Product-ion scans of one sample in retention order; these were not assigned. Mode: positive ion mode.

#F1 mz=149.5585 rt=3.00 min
135.1041 100, 134.0953 40, 136.1074 15, 132.0026 15, 120.0799 8, 119.0659 7, 124.0288 7, 122.0988 6, 125.0193 6, 135.1384 5, 115.0546 5, 110.0092 5, 130.0103 5, 93.0682 4

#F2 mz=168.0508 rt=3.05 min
168.0484 100, 142.0628 59, 125.9869 58, 154.0605 41, 137.0469 40, 141.0314 40, 145.0851 37, 149.0268 37, 152.0931 37, 130.0667 37, 151.0406 37, 115.0564 36, 138.0459 35, 157.0390 35

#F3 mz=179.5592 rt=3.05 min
177.0539 100, 168.0491 66, 159.0423 30, 150.0383 20, 107.0466 17, 140.9511 16, 141.0655 13, 146.0582 13, 138.0505 12, 151.0322 12, 160.0460 12, 91.0518 12, 144.0300 12, 161.0319 11

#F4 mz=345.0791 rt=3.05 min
335.0913 100, 345.0789 76, 317.0810 67, 299.0685 64, 283.1026 55, 319.0983 29, 337.1034 26, 284.1056 25, 301.0839 25, 343.0969 24, 336.0918 24, 300.0696 19, 159.0405 19, 205.0128 17

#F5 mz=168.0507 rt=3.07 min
115.0535 100, 168.0493 79, 142.0684 47, 159.0430 31, 128.0189 31, 123.0864 30, 160.0762 29, 143.9917 28, 134.9905 27, 137.0492 27, 156.0455 26, 120.9497 25, 166.0738 24, 112.1150 23

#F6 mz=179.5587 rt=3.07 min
168.0498 100, 177.0545 82, 153.1394 28, 159.0430 22, 115.0547 22, 132.0844 20, 150.0409 18, 176.0576 18, 97.9694 17, 128.0504 17, 165.1927 17, 140.9526 17, 144.0657 17, 140.0100 16

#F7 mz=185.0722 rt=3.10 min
152.0651 100, 161.0723 79, 156.1176 55, 153.0347 51, 173.0824 39, 143.0604 37, 155.1270 37, 148.0123 36, 146.0624 36, 167.0601 36, 118.9695 35, 162.9952 34, 185.0695 34, 163.9672 34

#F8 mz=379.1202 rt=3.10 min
331.1151 100, 295.0969 58, 313.1065 53, 285.1138 51, 267.1013 34, 303.1207 27, 313.2031 23, 314.2070 20, 211.1442 19, 249.0927 19, 167.0661 18, 357.1346 18, 332.1229 18, 361.1038 16

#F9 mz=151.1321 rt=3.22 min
135.1034 100, 134.0964 32, 151.1298 21, 120.0800 20, 139.0250 10, 134.0580 10, 143.9989 8, 136.1078 8, 128.9845 8, 124.0122 7, 138.0426 7, 149.0237 7, 110.9737 7, 137.1075 7

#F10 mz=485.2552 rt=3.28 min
483.2541 100, 211.1436 69, 485.2487 51, 274.1084 28, 265.1296 25, 372.1719 18, 291.1281 17, 452.5533 17, 462.1377 17, 177.0917 17, 276.2035 16, 350.1352 16, 267.1080 16, 297.1171 16

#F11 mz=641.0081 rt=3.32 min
641.0056 100, 602.0283 21, 639.3669 21, 286.0939 20, 586.5646 20, 603.0114 19, 467.1870 18, 518.9977 18, 518.0234 17, 552.8750 17, 444.4276 16, 614.9371 16, 171.0085 16, 512.9988 16

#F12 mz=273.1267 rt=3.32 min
233.1255 100, 273.1246 45, 248.1263 37, 234.1321 33, 239.1228 18, 184.0785 15, 257.1309 15, 211.1447 14, 211.1241 14, 91.0613 11, 209.1115 11, 113.0759 10, 251.1383 10, 267.1036 10

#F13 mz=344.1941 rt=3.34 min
344.1921 100, 319.1212 31, 188.0323 25, 211.1487 24, 154.0755 14, 225.0538 14, 335.6898 14, 135.0034 13, 246.0257 13, 176.0684 13, 315.1393 13, 165.1391 13, 319.1761 13, 335.1758 13

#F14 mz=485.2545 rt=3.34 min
485.2516 100, 483.2555 39, 162.0305 10, 211.1435 10, 293.1238 9, 247.1190 9, 275.1124 8, 465.2475 8, 291.1260 7, 274.1037 6, 352.1527 6, 165.1405 5, 466.2461 5, 245.1237 5

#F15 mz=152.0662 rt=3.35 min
150.1272 100, 135.1044 75, 134.0970 16, 134.0535 8, 152.0688 8, 120.0854 7, 150.0143 7, 119.0184 6, 121.0833 6, 126.1323 6, 136.1048 6, 122.0246 5, 138.0881 3

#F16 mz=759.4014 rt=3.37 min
567.2675 100, 549.2560 61, 375.1430 60, 285.1097 53, 357.1333 49, 568.2633 48, 267.1001 47, 550.2622 45, 339.1219 37, 249.0853 34, 303.1212 31, 311.1260 29, 329.1406 26, 268.1018 26

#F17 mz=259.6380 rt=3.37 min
257.1346 100, 239.1223 84, 248.1289 72, 211.1415 33, 249.1302 17, 143.0549 17, 256.1165 17, 231.0282 16, 240.8249 16, 230.1147 16, 117.0400 15, 163.0334 15, 167.1542 15, 183.0982 15

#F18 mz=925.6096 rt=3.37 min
313.1054 100, 331.1169 78, 505.2307 58, 295.0941 55, 715.3698 45, 523.3448 43, 715.4669 42, 523.2429 40, 505.3324 38, 331.2169 33, 506.2328 33, 313.2050 25, 332.1147 25, 716.4660 21

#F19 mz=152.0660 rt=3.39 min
135.1040 100, 150.1273 96, 134.0967 53, 136.1065 21, 99.9890 15, 120.0770 11, 121.0855 7, 128.0235 7, 150.0093 7, 109.0284 7, 105.0689 7, 136.0308 7, 115.0548 6, 109.0762 6

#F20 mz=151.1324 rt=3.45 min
135.1032 100, 134.0965 42, 151.1312 27, 132.0052 20, 136.1076 19, 120.0861 16, 148.1117 11, 128.9869 8, 133.0874 8, 129.0434 7, 123.0954 7, 110.0386 7, 128.0185 6, 107.0714 6

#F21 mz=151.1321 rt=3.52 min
135.1041 100, 134.0975 37, 151.1317 33, 136.1073 21, 132.0036 13, 112.9934 7, 107.0488 6, 124.0822 6, 126.0385 6, 107.0702 5, 120.0802 5, 96.0583 5, 103.0510 5, 129.9652 4

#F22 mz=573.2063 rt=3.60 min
329.0807 100, 301.0856 89, 347.0923 71, 283.0746 51, 319.0953 48, 330.0836 21, 302.0873 16, 348.0907 13, 573.1999 9, 321.0975 9, 267.1123 7, 527.1897 7, 351.0891 7, 452.5479 7

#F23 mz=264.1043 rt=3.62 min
264.1029 100, 262.0977 38, 151.0445 32, 119.0421 28, 217.0824 23, 159.0463 20, 147.0406 18, 130.0467 18, 159.0933 16, 138.0576 16, 245.1323 16, 147.0671 16, 203.0260 16, 107.0652 15

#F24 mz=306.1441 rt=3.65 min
306.1425 100, 128.9529 22, 262.0033 18, 149.1039 18, 162.1375 18, 220.1810 18, 269.1055 18, 225.1283 17, 179.0623 17, 281.0869 17, 189.0978 16, 289.1551 16, 224.0456 15, 301.0898 15

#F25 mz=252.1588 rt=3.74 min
252.1568 100, 234.1573 12, 206.0201 11, 179.0676 11, 193.9949 11, 235.0901 11, 130.9994 11, 133.1103 10, 148.0971 10, 201.9131 10, 233.1200 10, 210.0675 10, 210.1021 10, 92.0554 9

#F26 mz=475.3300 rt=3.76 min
245.1279 100, 452.5444 52, 229.0954 37, 267.1093 27, 232.0901 27, 409.0787 24, 347.0956 23, 312.9560 22, 452.9683 22, 453.0360 22, 120.0867 21, 218.0599 21, 386.0188 21, 388.1566 21

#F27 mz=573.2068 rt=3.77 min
301.0852 100, 329.0803 91, 319.0953 60, 347.0908 59, 283.0753 49, 527.1953 16, 330.0853 15, 320.0978 15, 302.0880 12, 348.0936 12, 284.0775 10, 528.1962 6, 452.5522 6, 327.2289 5

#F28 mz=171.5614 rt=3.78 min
160.0522 100, 169.0574 41, 151.0456 19, 120.0452 16, 138.0583 14, 142.0412 13, 128.0467 13, 103.0571 10, 167.0563 8, 160.9639 8, 129.0510 7, 140.0359 7, 159.9958 7, 139.0509 7

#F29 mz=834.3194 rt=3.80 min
364.0811 100, 590.1898 99, 346.0677 57, 345.0515 43, 301.0836 36, 591.1929 30, 317.0549 30, 543.1711 25, 299.0450 24, 319.0937 24, 347.0571 24, 589.1773 19, 544.1700 18, 283.0734 16

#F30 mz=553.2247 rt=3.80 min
553.2191 100, 327.1104 50, 551.2213 45, 309.0984 22, 533.2133 17, 264.0987 17, 306.1196 14, 245.1293 14, 307.1053 13, 267.1103 12, 460.1586 11, 371.1141 10, 462.1686 9, 283.0685 9

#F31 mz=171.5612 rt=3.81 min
160.0524 100, 169.0580 37, 142.0407 18, 138.0570 14, 140.9535 13, 151.0444 13, 91.0540 10, 109.0761 10, 129.0523 9, 146.0552 9, 98.9727 9, 136.0285 8, 124.0422 8, 168.0469 8

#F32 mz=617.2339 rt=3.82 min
540.0001 100, 558.0236 64, 301.0837 55, 477.9897 46, 475.9903 45, 283.0717 41, 391.1138 40, 374.1150 39, 373.9695 34, 247.9302 29, 267.1145 27, 270.9205 27, 320.0972 26, 333.9543 26

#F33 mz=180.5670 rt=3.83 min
160.0515 100, 169.0553 51, 151.0469 17, 138.0558 16, 158.0401 12, 113.0272 12, 175.0109 11, 177.0228 11, 106.9849 11, 150.0239 11, 160.1266 11, 129.0442 10, 160.1040 10, 91.0518 10

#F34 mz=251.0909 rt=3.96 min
251.0870 100, 195.1121 11, 235.1452 10, 249.1083 10, 151.0447 9, 178.0386 8, 162.9191 8, 187.0265 8, 140.0572 7, 98.0582 7, 167.9179 7, 233.0776 7, 213.1624 7, 120.0803 7

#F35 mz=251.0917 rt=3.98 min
251.0901 100, 249.1105 17, 191.0680 11, 238.0963 9, 207.0941 9, 145.9640 8, 193.9942 8, 166.9111 8, 209.0766 8, 184.0608 8, 209.9893 8, 148.1214 7, 208.0579 7, 217.0474 7

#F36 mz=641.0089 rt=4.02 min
333.1206 100, 641.0007 48, 334.1223 28, 576.2571 27, 480.0633 25, 329.2524 25, 372.1294 23, 395.0841 22, 283.1261 21, 557.0338 21, 552.2578 21, 301.2213 20, 407.1692 20, 428.0842 20

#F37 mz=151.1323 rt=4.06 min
135.1037 100, 134.0972 55, 120.0801 33, 136.1082 29, 151.1295 29, 132.0042 17, 134.9420 8, 94.0636 7, 123.0689 7, 137.1099 7, 122.0596 7, 122.0951 6, 105.0546 5, 149.1307 5

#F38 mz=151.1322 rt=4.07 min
135.1035 100, 134.0964 42, 151.1315 31, 136.1064 22, 120.0793 19, 110.9737 10, 136.9655 7, 139.0674 7, 107.0879 6, 135.0715 6, 121.0899 6, 115.9574 6, 132.0040 6, 122.0994 5

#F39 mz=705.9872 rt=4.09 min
644.0070 100, 705.9922 26, 539.9923 20, 702.7401 16, 325.1054 16, 575.8895 15, 657.9636 14, 489.3739 14, 269.0208 14, 316.1151 14, 622.0249 14, 192.9404 13, 299.0594 13, 470.5268 13

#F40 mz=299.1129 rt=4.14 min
299.1102 100, 257.2442 46, 239.2342 18, 252.0366 16, 152.9905 15, 213.0732 15, 209.0880 15, 285.0145 14, 150.0581 13, 255.9951 13, 258.2498 13, 191.9906 13, 117.0917 12, 140.0760 12

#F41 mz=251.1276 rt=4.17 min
251.1257 100, 249.1160 22, 168.0803 16, 194.9691 16, 163.0715 14, 163.1198 14, 115.9638 13, 205.1185 13, 223.0905 13, 212.0770 13, 226.1208 13, 211.0956 12, 164.1049 12, 230.0611 12

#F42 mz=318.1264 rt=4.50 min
318.1227 100, 182.0855 27, 272.1222 13, 298.1561 11, 316.1635 11, 154.0655 10, 241.8171 9, 241.1435 8, 230.9506 8, 267.9804 8, 275.9191 8, 155.0577 8, 296.0794 8, 197.9678 7

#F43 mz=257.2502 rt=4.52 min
196.1706 100, 213.1961 60, 197.1735 15, 222.1663 10, 209.0620 9, 232.9255 9, 144.0323 9, 220.8991 9, 198.1706 9, 212.9379 9, 113.0103 9, 175.1452 9, 179.1422 9, 126.0182 8

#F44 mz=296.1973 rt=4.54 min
236.1611 100, 237.1652 21, 178.0269 11, 199.0844 11, 231.0553 9, 135.0807 8, 205.9887 8, 181.0784 7, 123.1174 7, 296.1956 7, 250.9351 7, 201.9180 7, 169.1321 7, 254.1493 6

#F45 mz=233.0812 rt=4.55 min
233.0783 100, 214.9939 12, 230.9706 11, 149.0213 10, 157.0717 9, 181.0277 9, 198.0798 9, 210.9453 9, 214.0684 9, 189.0485 8, 158.0608 8, 213.0664 7, 112.9912 7, 188.0702 7

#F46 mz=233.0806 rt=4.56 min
233.0788 100, 200.0426 14, 124.0422 14, 187.0618 13, 159.0055 12, 206.0373 11, 209.9954 10, 118.0649 10, 203.9373 10, 217.0971 10, 157.0775 10, 228.9577 9, 141.0717 9, 123.0468 9

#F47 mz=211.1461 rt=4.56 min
211.1456 100, 149.0597 55, 209.1311 18, 187.9720 17, 187.1162 15, 98.0601 14, 154.0754 14, 140.9607 14, 206.0944 14, 175.1189 13, 105.0331 13, 111.0807 12, 188.0757 12, 168.0494 12

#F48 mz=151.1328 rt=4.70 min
135.1037 100, 134.0953 35, 136.1095 15, 120.0812 11, 119.0205 5, 148.0318 5, 121.0855 5, 104.0534 5, 139.0251 5, 107.0755 4, 137.0260 4, 118.0692 4, 132.0763 4, 149.0626 4

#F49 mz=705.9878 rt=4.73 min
644.0059 100, 645.0045 26, 705.9849 22, 685.3443 13, 256.0078 13, 508.9681 13, 587.9392 12, 428.3683 11, 622.0154 11, 314.3871 11, 397.1677 11, 476.1599 11, 663.5135 11, 281.0703 11

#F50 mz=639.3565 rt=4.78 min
639.3493 100, 201.1384 85, 602.0186 65, 459.9928 57, 368.9375 52, 346.0584 52, 481.4248 49, 257.1313 46, 596.1520 46, 264.8783 45, 289.9782 45, 155.0875 44, 276.9749 44, 225.9414 41

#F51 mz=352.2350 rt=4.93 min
352.2324 100, 292.1967 27, 249.1938 17, 293.1995 11, 331.9590 9, 288.1071 7, 323.1205 7, 313.1977 6, 220.0040 6, 104.9995 6, 263.1257 6, 338.0091 6, 216.1072 6, 145.0996 6

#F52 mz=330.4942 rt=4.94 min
210.1850 100, 227.2108 43, 211.1879 25, 270.2201 20, 271.2200 18, 289.1823 15, 163.0817 14, 301.1225 13, 205.0245 13, 229.2228 13, 299.0181 13, 262.9256 12, 251.1496 12, 178.1102 12

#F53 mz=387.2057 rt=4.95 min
229.0955 100, 184.0736 46, 183.0932 28, 230.1009 24, 188.0737 19, 130.0631 18, 363.1230 17, 185.0820 14, 199.0867 12, 335.1296 12, 345.1129 12, 120.0802 10, 186.0886 10, 342.1757 10

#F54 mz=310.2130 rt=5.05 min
250.1768 100, 165.1084 14, 210.0763 13, 232.0033 12, 217.0913 11, 288.1490 11, 263.1321 10, 243.0916 10, 290.2121 9, 291.1927 9, 177.1024 9, 178.0784 9, 238.0656 9, 284.0443 9

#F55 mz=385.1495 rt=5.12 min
385.1460 100, 213.0678 13, 195.0592 13, 281.1001 10, 263.1257 7, 361.0332 6, 249.1478 6, 350.9701 6, 352.0168 6, 309.9778 6, 318.1388 6, 266.1398 6, 335.7627 6, 343.0220 6

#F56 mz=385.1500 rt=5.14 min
385.1461 100, 181.0117 11, 223.9267 10, 313.2062 10, 299.1052 10, 367.2117 10, 327.2332 10, 95.0874 9, 195.0601 9, 348.0088 9, 352.0334 9, 332.0127 9, 196.9891 9, 112.9977 8

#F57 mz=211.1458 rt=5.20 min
211.1439 100, 138.1238 24, 164.1024 20, 159.0582 18, 191.0432 16, 155.0456 16, 137.0983 15, 114.0877 15, 148.1020 15, 183.0470 15, 127.0863 15, 148.0851 14, 195.0359 14, 208.9902 14

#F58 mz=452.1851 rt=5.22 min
452.1793 100, 341.2343 36, 339.0926 20, 340.0987 20, 264.1210 19, 359.3524 17, 330.0871 17, 309.1129 15, 162.9547 15, 196.0416 15, 248.0370 14, 442.1066 13, 221.0561 12, 138.0568 12

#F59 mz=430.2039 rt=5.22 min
229.1525 100, 299.1032 61, 174.0606 28, 384.1874 21, 271.1076 18, 430.2018 15, 257.0055 15, 428.1730 15, 230.1561 15, 247.2884 14, 412.1923 14, 173.0682 13, 192.0348 13, 219.1399 13

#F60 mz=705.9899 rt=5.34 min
644.0097 100, 645.0145 34, 705.9808 22, 622.0248 19, 319.9621 15, 351.9550 15, 308.2912 15, 703.7641 15, 582.0361 13, 547.4930 13, 344.0289 12, 440.8730 12, 468.5389 12, 301.9920 12

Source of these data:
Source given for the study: mixed oral bacterial isolates
Acquired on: maXis
Material: biofilm extract
Title: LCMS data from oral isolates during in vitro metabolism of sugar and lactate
